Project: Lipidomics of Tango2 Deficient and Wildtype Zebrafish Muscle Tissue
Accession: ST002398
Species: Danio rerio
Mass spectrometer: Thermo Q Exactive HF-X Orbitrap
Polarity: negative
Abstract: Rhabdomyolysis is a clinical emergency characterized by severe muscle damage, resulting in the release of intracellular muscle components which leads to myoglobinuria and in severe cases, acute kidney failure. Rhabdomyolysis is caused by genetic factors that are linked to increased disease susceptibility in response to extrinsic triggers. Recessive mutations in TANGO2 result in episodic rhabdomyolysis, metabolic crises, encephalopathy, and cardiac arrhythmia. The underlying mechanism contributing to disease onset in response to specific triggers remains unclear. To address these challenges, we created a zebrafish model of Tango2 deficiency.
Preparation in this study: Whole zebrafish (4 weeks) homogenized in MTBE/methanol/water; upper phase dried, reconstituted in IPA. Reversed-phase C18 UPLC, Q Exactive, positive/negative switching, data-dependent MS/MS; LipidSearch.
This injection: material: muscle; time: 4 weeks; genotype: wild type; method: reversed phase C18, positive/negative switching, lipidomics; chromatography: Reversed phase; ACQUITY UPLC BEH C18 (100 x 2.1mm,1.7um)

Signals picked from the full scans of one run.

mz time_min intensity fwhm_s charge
1640.0648 8.46 3.4e6 5 -
1676.0941 8.46 1.3e6 9 1
1753.1241 8.46 1.1e6 9 -
621.4390 8.46 1.0e6 5 -
884.4210 8.46 9.8e5 5 -
565.5203 8.46 5.9e5 17 -
341.0042 8.46 3.4e5 7 -
507.4792 8.48 6.1e6 8 1
630.4793 8.48 6.1e6 7 1
860.5471 8.48 5.3e6 8 1
810.5335 8.48 4.0e6 13 -
1538.0253 8.48 3.4e6 7 1
852.4841 8.48 2.0e6 8 1
819.5208 8.48 1.2e6 7 -
888.5329 8.48 1.1e6 17 -
591.4313 8.48 5.9e5 5 -
277.2175 8.48 4.6e5 7 -
1588.0416 8.50 6.0e6 13 1
760.4937 8.50 5.0e6 8 1
842.5355 8.50 3.9e6 6 1
1703.1116 8.50 2.8e6 8 1
1726.1096 8.50 1.3e6 14 1
1644.0644 8.50 8.5e5 5 -
833.5127 8.50 8.2e5 6 -
1465.9735 8.50 6.4e5 68 -
381.1338 8.50 5.4e5 12 -
1602.0765 8.52 3.9e6 6 1
1678.1086 8.52 1.9e6 5 1
745.4824 8.52 1.4e6 8 1
916.5366 8.52 1.3e6 6 -
708.4632 8.52 1.1e6 6 -
805.4891 8.52 9.5e5 18 -
1592.0604 8.52 6.3e5 5 -
1652.0954 8.54 6.3e6 6 1
586.4527 8.54 4.4e6 8 1
742.4849 8.54 2.0e6 6 -
568.4600 8.54 1.8e6 8 -
862.5918 8.54 1.1e6 6 -
1635.0475 8.54 9.8e5 9 -
821.0790 8.54 6.5e5 36 -
